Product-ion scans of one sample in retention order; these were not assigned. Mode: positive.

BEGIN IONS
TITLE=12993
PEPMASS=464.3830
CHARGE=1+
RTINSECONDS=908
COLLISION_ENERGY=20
464.3822 999
453.2939 18
427.9520 18
328.0292 18
319.8933 18
289.2905 18
281.0469 18
280.2096 18
254.9939 100
229.8480 65
213.8500 18
202.0785 18
201.9847 18
195.0646 106
144.0907 22
136.0452 152
135.9808 100
END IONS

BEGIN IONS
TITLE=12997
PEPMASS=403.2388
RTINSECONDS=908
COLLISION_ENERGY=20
403.2401 880
386.7767 118
362.8027 118
339.0486 749
323.0721 118
292.3299 118
277.0827 579
262.0496 118
260.9363 118
203.0826 381
184.0708 999
183.0462 802
125.0007 670
112.0485 394
78.0229 118
45.0320 776
END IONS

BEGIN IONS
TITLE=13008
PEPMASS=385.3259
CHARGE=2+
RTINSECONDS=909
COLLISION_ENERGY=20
604.6208 66
568.3997 66
561.9505 66
517.9794 66
473.3410 66
472.9855 66
463.4358 66
458.0380 66
454.7641 66
403.8758 66
379.2958 66
368.3851 698
264.2630 338
250.0368 294
246.3544 66
243.0175 316
225.1022 176
218.5972 367
185.0900 125
185.0724 433
184.0715 999
142.1556 264
124.9967 889
119.0835 309
98.9808 397
90.6733 66
78.4136 66
73.0264 95
71.9019 66
69.0701 514
62.8230 66
55.0530 521
54.9317 66
48.1690 66
46.6518 66
43.0535 419
END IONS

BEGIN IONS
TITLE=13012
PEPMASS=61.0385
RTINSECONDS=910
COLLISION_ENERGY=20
55.0366 999
42.9228 999
END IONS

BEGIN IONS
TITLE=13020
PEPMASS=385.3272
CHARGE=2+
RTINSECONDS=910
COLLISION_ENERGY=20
517.2070 103
501.0360 103
494.5906 103
492.4398 103
447.3342 368
441.9019 103
432.2600 195
417.6428 103
415.2757 103
412.5002 103
395.7301 103
387.2462 310
387.2036 333
382.9287 103
340.3517 666
329.4128 149
327.2237 218
325.1022 138
313.8557 103
278.1377 712
265.2881 276
264.2646 999
234.2169 379
195.1938 402
184.0750 494
109.1002 655
83.0834 678
63.2085 103
58.6528 103
56.1687 103
55.0539 494
54.2628 103
46.3924 103
45.9513 103
45.0321 517
44.0474 781
END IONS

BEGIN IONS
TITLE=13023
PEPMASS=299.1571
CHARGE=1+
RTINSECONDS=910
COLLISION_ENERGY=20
299.1562 999
285.7022 37
277.2707 15
271.1291 52
232.1175 15
184.8904 70
171.0335 15
136.1674 15
50.0235 15
END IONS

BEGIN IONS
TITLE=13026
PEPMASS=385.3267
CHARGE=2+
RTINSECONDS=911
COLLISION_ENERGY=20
596.7740 106
586.4980 106
575.6171 106
536.4379 106
525.0935 106
504.3626 106
442.9400 106
430.3745 106
425.8996 106
398.7374 106
387.1632 329
368.3837 376
342.7484 106
265.2671 364
237.2362 540
185.0744 611
184.0700 999
174.4252 106
148.2464 106
141.1420 106
135.1145 835
128.2065 106
126.2175 106
112.4364 106
107.7890 106
100.4953 106
97.0248 106
84.9218 106
81.2544 106
63.3586 106
62.1335 106
55.3799 106
54.2998 106
45.0335 564
43.0528 482
41.0389 353
END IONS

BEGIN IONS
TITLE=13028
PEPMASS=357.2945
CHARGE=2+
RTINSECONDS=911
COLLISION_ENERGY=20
477.1855 70
457.0898 70
454.7876 70
444.9734 70
438.3409 70
419.5336 70
416.2756 70
384.0121 70
310.2349 219
299.1574 999
293.2900 70
283.0289 289
274.7639 70
257.1904 320
239.9432 70
236.2355 312
208.0745 70
191.8924 70
184.0699 921
173.2606 70
155.2823 70
146.1047 242
142.6398 70
124.9985 421
119.2017 70
84.0291 70
73.0444 273
73.0363 140
72.5444 70
69.0692 226
66.8586 70
51.9151 234
45.3471 70
42.6595 70
42.1948 70
40.3351 70
END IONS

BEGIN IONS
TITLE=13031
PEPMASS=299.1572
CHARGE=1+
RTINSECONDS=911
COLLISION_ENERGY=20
299.1577 999
287.2784 9
282.8415 9
252.2607 9
242.0883 53
229.0836 74
225.8560 44
212.1473 32
202.9982 48
183.8785 9
177.0422 9
157.1662 9
134.9852 9
123.0431 46
121.0706 42
113.9601 41
95.0851 39
59.0736 76
45.0323 54
END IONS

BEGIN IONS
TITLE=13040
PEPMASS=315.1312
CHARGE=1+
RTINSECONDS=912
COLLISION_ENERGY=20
315.1320 865
269.1699 999
268.7735 134
149.1296 581
149.0666 134
137.1523 134
135.8302 134
109.0653 611
105.0779 134
82.0725 134
60.0436 552
END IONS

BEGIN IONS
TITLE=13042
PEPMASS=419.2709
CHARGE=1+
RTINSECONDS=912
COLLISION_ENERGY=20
419.2698 999
409.8204 132
328.0918 22
321.2223 92
309.3666 22
299.1541 55
297.1088 60
295.2016 22
287.9604 77
269.7613 22
254.7980 132
234.7373 22
227.1755 85
202.0009 99
192.0960 40
186.0717 22
183.0310 82
155.0063 97
151.1794 55
124.9637 102
106.9878 85
105.0989 22
95.1299 22
90.0965 22
86.0976 149
83.0089 89
60.0014 22
END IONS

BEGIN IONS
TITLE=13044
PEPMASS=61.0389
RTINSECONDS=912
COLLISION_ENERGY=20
47.2528 999
41.6797 999
END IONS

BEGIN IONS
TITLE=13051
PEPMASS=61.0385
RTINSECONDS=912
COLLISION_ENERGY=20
58.8094 899
41.4204 999
END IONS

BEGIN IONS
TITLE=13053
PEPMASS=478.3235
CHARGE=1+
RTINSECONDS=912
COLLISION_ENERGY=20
478.3182 999
469.8187 122
433.2028 122
431.9737 122
403.2976 243
338.8777 122
336.1058 122
310.0083 122
284.2817 446
272.8108 135
264.7637 122
256.2455 122
209.2642 122
206.9424 122
164.9169 472
57.0320 959
END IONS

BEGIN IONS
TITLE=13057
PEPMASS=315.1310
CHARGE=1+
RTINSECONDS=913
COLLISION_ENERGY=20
274.1598 145
273.1407 483
251.1535 145
240.0065 145
217.9213 145
141.8600 145
141.0375 145
119.0471 919
81.9558 145
40.9685 226
40.9614 999
END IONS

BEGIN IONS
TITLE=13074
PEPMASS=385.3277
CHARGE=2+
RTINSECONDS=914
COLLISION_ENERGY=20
524.2367 44
506.4827 44
449.2273 44
436.0273 44
414.3922 44
391.3401 44
350.3731 153
340.3487 207
340.0824 44
320.3297 157
264.2626 487
263.2491 207
262.2500 300
225.2534 44
184.0703 999
173.0930 261
156.6012 44
148.1125 44
124.9981 187
109.0622 182
104.2546 44
94.3466 44
92.5840 44
85.2030 44
77.1370 44
75.5003 44
72.6542 44
69.9246 44
69.0689 192
65.0512 44
61.0482 74
61.0378 157
60.0796 182
60.0418 276
43.2591 44
40.9622 192
END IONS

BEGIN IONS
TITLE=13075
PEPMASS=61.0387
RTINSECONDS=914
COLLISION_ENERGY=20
47.7749 999
43.2581 999
END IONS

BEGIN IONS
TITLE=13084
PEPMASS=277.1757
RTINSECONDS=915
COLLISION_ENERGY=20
259.0705 167
249.1447 179
235.1659 220
203.1003 106
179.1059 159
165.0543 155
161.0943 351
146.0692 184
108.6392 37
104.2963 37
97.5022 37
71.7567 37
70.8357 37
69.2128 37
67.0541 188
62.4809 37
57.0692 999
55.0529 37
46.7700 37
41.0379 90
END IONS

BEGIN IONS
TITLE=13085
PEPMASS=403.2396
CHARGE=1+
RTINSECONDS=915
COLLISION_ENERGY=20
403.2368 999
367.9249 241
353.8771 75
352.9080 75
350.9266 75
325.2341 341
321.7175 75
299.8864 75
297.7997 75
292.0344 75
289.0799 200
278.1064 325
267.2341 233
266.2744 491
265.0816 250
261.2462 75
247.0555 75
239.9505 75
209.2460 75
201.2594 75
188.0753 300
184.9714 75
184.0705 932
173.9316 75
173.0748 300
163.9390 75
132.0993 233
126.8823 75
89.0788 500
86.0964 308
56.0566 491
END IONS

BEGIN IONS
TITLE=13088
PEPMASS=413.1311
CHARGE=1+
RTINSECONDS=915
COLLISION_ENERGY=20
413.1349 281
410.8547 70
408.3100 70
401.2085 250
397.2889 492
343.1268 117
333.1617 70
325.9800 70
322.2070 94
314.2708 351
306.2041 304
301.0737 437
278.2687 70
273.1573 101
264.0787 70
259.2026 343
257.9972 406
239.2323 320
220.0566 297
219.7604 70
184.0707 429
169.0495 70
166.0915 312
157.0149 320
144.9314 336
142.9376 999
121.0618 180
108.9930 281
106.9665 70
59.0702 187
46.0361 86
42.0410 421
END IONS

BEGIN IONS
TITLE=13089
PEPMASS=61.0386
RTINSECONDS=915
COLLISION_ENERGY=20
58.5373 999
49.0765 899
END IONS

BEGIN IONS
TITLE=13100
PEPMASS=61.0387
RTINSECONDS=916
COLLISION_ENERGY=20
56.6728 999
56.0145 999
41.5175 999
END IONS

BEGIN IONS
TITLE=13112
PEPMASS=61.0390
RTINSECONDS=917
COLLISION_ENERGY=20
55.9898 999
55.2303 999
49.7094 999
END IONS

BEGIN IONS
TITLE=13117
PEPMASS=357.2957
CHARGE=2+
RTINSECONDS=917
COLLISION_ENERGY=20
706.8901 42
598.7184 42
565.8545 42
498.7799 42
497.5802 42
456.7472 42
424.6291 42
359.2334 236
341.7598 42
323.1658 166
300.1608 125
299.1594 999
265.2701 217
264.2623 176
235.1228 42
223.0016 42
219.8769 42
206.7842 42
194.5490 42
184.0719 199
163.7459 42
159.0374 162
152.0403 42
132.8427 42
132.2202 42
124.9969 148
116.0211 42
112.9537 42
95.4736 42
92.8382 42
86.4114 42
72.4721 42
63.6818 42
55.0514 185
45.2603 42
43.0531 74
END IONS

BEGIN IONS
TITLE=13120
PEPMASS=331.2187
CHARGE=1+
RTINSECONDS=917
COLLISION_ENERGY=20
331.2206 999
314.0811 164
302.1552 57
299.0378 57
282.0649 57
234.7951 57
225.0088 221
199.1285 259
168.9841 70
136.9462 57
103.8570 57
67.9126 57
50.9022 57
END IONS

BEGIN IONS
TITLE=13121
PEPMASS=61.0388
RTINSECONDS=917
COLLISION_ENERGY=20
55.1696 999
50.8809 999
42.9969 999
40.6963 999
END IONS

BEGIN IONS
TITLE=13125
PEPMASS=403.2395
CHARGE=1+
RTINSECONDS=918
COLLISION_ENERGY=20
403.2426 999
358.7188 72
346.8694 72
279.1792 72
264.2633 296
233.8953 72
196.0525 80
193.0928 104
143.0423 408
94.0827 72
70.0274 392
END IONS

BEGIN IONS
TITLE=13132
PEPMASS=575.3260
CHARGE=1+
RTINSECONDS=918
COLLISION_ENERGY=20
536.9222 20
518.5014 91
491.3452 20
459.7012 20
456.2099 20
454.2881 53
453.0162 27
404.6595 20
403.2261 49
317.1670 60
300.1644 149
299.1576 999
297.2135 122
278.9531 93
277.2125 65
274.0873 91
266.0798 20
232.8886 85
209.2142 20
182.0413 82
45.0322 158
END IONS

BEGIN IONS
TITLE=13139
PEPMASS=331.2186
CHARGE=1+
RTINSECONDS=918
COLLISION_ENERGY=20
331.2193 356
259.0735 226
243.1137 78
217.8262 78
103.8570 78
63.0125 78
62.9919 182
57.0688 999
END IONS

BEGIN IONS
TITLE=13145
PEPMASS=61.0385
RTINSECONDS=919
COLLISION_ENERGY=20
50.2996 899
49.1646 899
44.3262 899
41.9806 899
40.4870 999
END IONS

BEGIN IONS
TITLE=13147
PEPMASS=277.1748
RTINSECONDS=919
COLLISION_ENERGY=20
241.2548 44
230.8238 44
222.1194 151
219.1317 258
202.6520 44
196.5887 44
189.0849 151
179.1041 175
170.0482 44
161.0936 263
155.6331 44
152.0403 44
146.0731 166
137.2996 44
129.3194 44
128.2029 44
128.0601 122
82.4517 44
79.0523 205
74.9006 44
57.0691 999
55.0179 156
54.4644 44
END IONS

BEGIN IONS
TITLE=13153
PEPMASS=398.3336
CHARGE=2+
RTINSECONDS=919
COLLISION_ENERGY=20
610.5823 429
401.2836 141
389.8242 67
370.6954 222
363.5875 67
355.1678 252
318.1024 333
292.2246 244
272.6369 67
271.1515 155
268.6086 67
265.1865 296
264.2629 244
262.2467 548
252.6353 67
211.9694 67
186.0755 289
185.0750 548
184.0707 829
165.0886 289
153.0209 170
124.9971 392
124.0491 363
101.0444 67
93.3584 67
89.0586 821
82.0626 400
81.0024 67
75.0410 422
65.4714 67
61.0372 592
46.5702 67
45.1137 170
45.0347 429
43.0691 252
43.0536 999
END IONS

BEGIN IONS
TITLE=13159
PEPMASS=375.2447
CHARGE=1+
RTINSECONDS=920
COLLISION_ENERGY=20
375.2453 999
362.7787 10
343.9425 10
297.1252 30
296.1204 140
240.7424 10
190.8314 10
188.1053 72
149.8583 10
134.0901 14
109.8582 10
91.9782 78
68.9815 10
68.0243 48
END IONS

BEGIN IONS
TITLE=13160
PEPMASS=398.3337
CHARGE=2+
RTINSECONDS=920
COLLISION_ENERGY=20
612.6055 63
610.5789 55
358.3404 40
319.1916 63
305.9803 46
264.2646 188
263.2513 109
262.2458 125
185.0743 49
184.0701 999
170.9922 67
126.0612 23
124.9984 178
124.0826 74
83.0835 88
71.7315 30
61.0394 65
58.0727 118
57.0689 160
55.0520 83
55.0181 83
45.0324 120
43.0527 104
41.0378 106
END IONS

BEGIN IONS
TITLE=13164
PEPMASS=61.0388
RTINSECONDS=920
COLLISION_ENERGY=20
55.0529 150
45.7161 150
44.0118 999
40.3691 150
END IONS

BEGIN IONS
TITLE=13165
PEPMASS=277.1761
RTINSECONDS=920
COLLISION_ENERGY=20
244.1487 589
217.1541 910
203.1030 820
161.0934 999
152.0614 874
121.8486 161
107.0820 161
96.9412 161
92.9352 161
90.2756 161
88.1942 161
74.9877 161
74.4117 161
71.6183 161
70.0719 161
65.7757 161
61.6562 161
59.3034 161
57.0686 856
END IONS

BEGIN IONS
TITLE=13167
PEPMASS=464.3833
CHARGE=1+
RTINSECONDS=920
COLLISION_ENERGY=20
464.3833 999
444.0977 70
428.0268 13
385.2907 41
337.1638 49
321.2580 48
312.7429 13
310.0910 54
307.6743 13
283.0662 56
281.0515 41
270.7560 13
249.9544 94
202.7718 13
189.1891 13
176.1167 52
156.0745 56
149.0914 49
136.0447 65
86.0946 56
END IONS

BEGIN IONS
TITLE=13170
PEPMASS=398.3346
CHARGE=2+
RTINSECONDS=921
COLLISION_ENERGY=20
642.4926 29
512.4675 29
502.3279 52
479.3236 238
478.3219 52
433.3232 70
338.3627 61
338.3410 38
320.1917 136
291.2297 122
264.2649 302
262.2505 238
211.0250 102
210.1158 75
185.0779 128
184.0703 999
178.1549 70
125.7835 29
121.0628 305
105.2940 46
89.0624 128
73.0295 163
69.0666 174
61.0385 136
60.5578 26
60.0795 154
57.0694 508
56.0594 136
56.0496 192
53.0380 157
45.4281 35
45.0323 360
43.2131 32
43.0602 128
43.0538 142
41.0374 250
END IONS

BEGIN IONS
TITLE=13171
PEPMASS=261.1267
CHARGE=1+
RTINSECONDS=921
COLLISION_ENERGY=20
261.1260 999
222.9265 65
222.0544 65
188.8520 65
176.8707 65
159.2083 65
END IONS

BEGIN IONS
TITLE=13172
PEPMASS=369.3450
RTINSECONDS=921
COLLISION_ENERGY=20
369.3425 301
336.1374 310
264.2570 241
262.2495 603
261.3015 336
254.1919 310
215.1782 293
213.1613 319
191.1392 370
165.0920 319
147.1140 319
135.1116 276
128.0591 362
124.9999 422
110.8985 77
83.9830 77
73.1938 77
69.0689 534
67.0533 672
61.0382 551
60.0795 508
57.0682 999
55.0542 594
53.0376 465
45.0323 500
40.9607 327
END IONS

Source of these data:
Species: Homo sapiens
Instrument: Bruker TIMS tof MS
This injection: extract: untreated raw urine; material: urine; factor: Metabolite peak Area; chromatography: Reversed phase; Bruker Intensity Solo 1.8 C18-2 (2.1 × 100 mm 1.8 μm 90 Å); sample source: Urine
Dataset: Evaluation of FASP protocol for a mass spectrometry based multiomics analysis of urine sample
